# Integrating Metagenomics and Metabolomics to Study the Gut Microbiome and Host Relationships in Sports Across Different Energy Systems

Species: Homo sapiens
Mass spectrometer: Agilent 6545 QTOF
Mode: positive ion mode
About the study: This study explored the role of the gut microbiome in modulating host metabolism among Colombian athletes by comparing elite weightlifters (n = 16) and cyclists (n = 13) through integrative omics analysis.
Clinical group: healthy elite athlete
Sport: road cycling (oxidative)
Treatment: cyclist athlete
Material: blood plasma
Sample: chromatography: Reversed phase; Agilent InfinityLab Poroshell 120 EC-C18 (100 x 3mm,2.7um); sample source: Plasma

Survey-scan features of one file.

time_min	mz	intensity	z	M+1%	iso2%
17.00	550.458	2.1e3	-	-	-
17.00	631.483	2.1e3	-	-	-
17.02	777.583	3.1e3	-	-	-
17.02	89.060	3.1e3	-	-	-
17.02	133.101	2.8e3	-	-	-
17.02	1000.288	2.7e3	-	-	-
17.02	897.455	2.6e3	-	-	-
17.02	694.546	2.6e3	-	-	-
17.02	587.448	2.4e3	-	-	-
17.02	592.494	2.4e3	-	-	-
17.02	878.476	1.9e3	-	-	-
17.03	858.497	7.3e3	-	-	-
17.03	98.984	5.6e3	-	-	-
17.03	586.452	5.1e3	-	-	-
17.03	542.427	4.0e3	-	-	-
17.03	271.320	3.3e3	-	-	-
17.03	910.015	2.7e3	-	-	-
17.03	813.738	2.7e3	-	-	-
17.03	416.389	2.5e3	-	-	-
17.03	163.112	2.4e3	-	-	-
17.03	695.507	2.3e3	-	-	-
17.05	431.353	6.5e3	1	34	-
17.05	177.055	6.1e3	-	-	-
17.05	862.628	4.4e3	1	55	-
17.05	549.412	4.1e3	-	-	-
17.05	107.049	3.6e3	-	-	-
17.05	155.071	3.2e3	-	-	-
17.05	840.643	2.1e3	-	-	-
17.06	564.398	5.8e3	-	-	-
17.06	405.373	4.9e3	-	-	-
17.06	391.358	4.0e3	-	-	-
17.06	429.373	3.9e3	-	-	-
17.06	631.448	2.2e3	-	-	-
17.06	277.217	2.2e3	-	-	-
17.06	880.329	2.1e3	-	-	-
17.08	633.453	7.4e3	-	-	-
17.08	435.348	5.7e3	-	-	-
17.08	149.059	3.2e3	-	-	-
17.10	631.165	5.8e3	-	-	-
17.10	667.185	3.9e3	-	-	-
17.10	606.243	3.1e3	-	-	-
17.10	577.127	2.7e3	-	-	-
17.10	1080.804	2.6e3	-	-	-
17.10	102.092	2.4e3	-	-	-
17.10	749.540	1.8e3	-	-	-
17.10	876.799	1.5e3	-	-	-
17.11	241.097	6.1e3	-	-	-
17.11	295.108	6.0e3	-	-	-
17.11	1070.718	5.0e3	-	-	-
17.11	605.237	4.0e3	-	-	-
17.11	271.145	2.9e3	-	-	-
17.11	696.616	2.8e3	-	-	-
17.11	578.127	2.2e3	-	-	-
17.13	295.227	2.9e3	-	-	-
17.13	221.085	2.7e3	-	-	-
17.13	315.253	2.6e3	-	-	-
17.13	406.375	2.0e3	-	-	-
17.15	462.416	7.0e3	-	-	-
17.15	489.416	3.8e3	-	-	-
17.15	1081.304	3.2e3	-	-	-
17.15	598.510	2.8e3	-	-	-
17.15	740.548	2.3e3	-	-	-
17.15	794.511	2.1e3	-	-	-
17.15	385.348	2.0e3	-	-	-
17.15	420.320	1.8e3	-	-	-
17.16	553.483	8.4e3	1	42	-
17.16	445.388	6.8e3	-	-	-
17.16	297.243	5.8e3	-	-	-
17.16	505.426	4.9e3	-	-	-
17.16	896.452	4.1e3	-	-	-
17.16	149.045	3.5e3	-	-	-
17.16	352.357	3.4e3	-	-	-
17.16	752.521	3.3e3	-	-	-
17.16	563.430	3.2e3	-	-	-
17.16	545.418	3.2e3	-	-	-
17.16	467.373	3.1e3	-	-	-
17.16	383.332	2.8e3	-	-	-
17.16	123.117	2.8e3	-	-	-
17.16	571.433	2.7e3	-	-	-
17.16	724.526	2.7e3	-	-	-
17.16	543.403	2.2e3	-	-	-
17.16	587.457	2.1e3	-	-	-
17.16	706.586	1.7e3	-	-	-
17.16	341.019	1.7e3	-	-	-
17.18	597.450	7.8e3	1	44	-
17.18	557.457	7.7e3	1	39	-
17.18	535.473	5.9e3	-	-	-
17.18	764.595	4.5e3	-	-	-
17.18	802.584	4.5e3	-	-	-
17.18	854.701	4.1e3	1	65	-
17.18	814.574	4.0e3	-	-	-
17.18	799.549	3.9e3	-	-	-
17.18	613.444	3.6e3	-	-	-
17.18	848.771	3.6e3	-	-	-
17.18	711.543	3.4e3	-	-	-
17.18	818.511	3.0e3	-	-	-
17.18	932.507	2.9e3	-	-	-
17.18	107.086	2.5e3	-	-	-
17.18	774.543	2.4e3	-	-	-
17.18	859.604	2.4e3	-	-	-
17.18	878.473	2.0e3	-	-	-
17.18	796.738	1.8e3	-	-	-
17.20	565.404	7.5e3	-	-	-
17.20	745.559	7.1e3	-	-	-
17.20	1057.297	4.7e3	-	-	-
17.20	856.716	4.3e3	-	-	-
17.20	609.453	3.2e3	-	-	-
17.20	826.560	2.6e3	-	-	-
17.20	304.321	2.4e3	-	-	-
17.20	792.668	2.2e3	-	-	-
17.20	928.478	2.2e3	-	-	-
17.20	565.444	2.2e3	-	-	-
17.20	1081.807	2.2e3	-	-	-
17.20	741.557	2.1e3	-	-	-
17.20	631.458	2.0e3	-	-	-
17.21	798.612	6.6e3	-	-	-
17.21	910.520	2.7e3	-	-	-
17.21	458.349	1.8e3	-	-	-
17.23	537.537	5.6e3	1	48	-
17.23	454.374	3.1e3	-	-	-
17.23	950.477	2.6e3	-	-	-
17.23	283.263	2.3e3	-	-	-
17.23	800.545	2.1e3	-	-	-
17.25	948.468	5.2e3	-	-	-
17.25	327.382	3.5e3	-	-	-
17.25	720.575	2.6e3	-	-	-
17.25	791.621	2.6e3	-	-	-
17.25	1060.293	2.5e3	-	-	-
17.25	559.516	2.4e3	-	-	-
17.25	880.331	2.2e3	-	-	-
17.26	571.494	7.5e3	1	48	-
17.26	430.389	3.0e3	-	-	-
17.26	445.369	2.4e3	-	-	-
17.26	898.464	2.2e3	-	-	-
17.26	849.776	1.8e3	-	-	-
17.26	304.334	1.7e3	-	-	-
17.28	908.509	8.1e3	-	-	-
17.28	563.468	7.6e3	1	43	-
17.28	674.506	3.8e3	-	-	-
17.28	535.377	3.2e3	-	-	-
17.28	89.060	2.9e3	-	-	-
17.28	910.350	2.8e3	-	-	-
17.28	755.603	2.4e3	-	-	-
17.28	631.484	2.3e3	-	-	-
17.28	933.513	2.3e3	-	-	-
17.28	868.515	2.2e3	-	-	-
17.30	1038.272	4.8e3	-	-	-
17.30	595.435	3.0e3	-	-	-
17.30	569.481	2.5e3	-	-	-
17.30	699.597	2.3e3	-	-	-
17.30	693.529	2.2e3	-	-	-
17.30	255.232	2.1e3	-	-	-
17.31	855.577	7.0e3	-	-	-
17.31	573.451	5.8e3	1	57	-
17.31	1095.237	4.4e3	1	73	-
17.31	279.094	2.8e3	-	-	-
17.31	866.500	2.2e3	-	-	-
17.31	111.117	2.0e3	-	-	-
17.33	317.270	3.9e3	-	-	-
17.33	664.625	3.2e3	-	-	-
17.33	900.803	3.0e3	-	-	-
17.33	533.454	2.9e3	-	-	-
17.33	886.525	2.7e3	1	73	-
17.33	748.605	2.6e3	-	-	-
17.33	890.499	2.4e3	-	-	-
17.33	753.576	2.3e3	-	-	-
17.33	1059.796	2.2e3	-	-	-
17.33	863.790	2.0e3	-	-	-
17.33	888.485	1.7e3	-	-	-
17.35	766.655	6.3e3	1	52	-
17.35	93.034	5.2e3	-	-	-
17.35	854.623	3.3e3	-	-	-
17.35	854.653	3.2e3	-	-	-
17.35	821.590	3.0e3	-	-	-
17.35	874.787	2.2e3	-	-	-
17.35	547.404	2.0e3	-	-	-
17.36	601.480	4.2e3	-	-	-
17.36	1081.299	3.8e3	-	-	-
17.36	909.680	3.5e3	-	-	-
17.36	691.566	3.2e3	-	-	-
17.36	910.014	2.7e3	-	-	-
17.36	402.359	2.6e3	-	-	-
17.36	391.355	2.6e3	-	-	-
17.36	778.691	2.1e3	-	-	-
17.36	1041.271	2.1e3	-	-	-
17.36	613.520	2.0e3	-	-	-
17.36	794.515	2.0e3	-	-	-
17.38	1093.237	5.0e3	-	-	-
17.38	889.807	4.1e3	-	-	-
17.38	862.787	2.6e3	-	-	-
17.38	135.117	2.5e3	-	-	-
17.38	901.807	2.5e3	-	-	-
17.38	790.690	2.2e3	-	-	-
17.38	857.719	1.9e3	-	-	-
17.38	403.359	1.8e3	-	-	-
17.38	924.482	1.7e3	-	-	-
17.39	807.634	7.3e3	-	-	-
17.39	253.253	4.8e3	-	-	-
17.39	516.424	4.6e3	-	-	-
17.39	1039.271	4.4e3	-	-	-
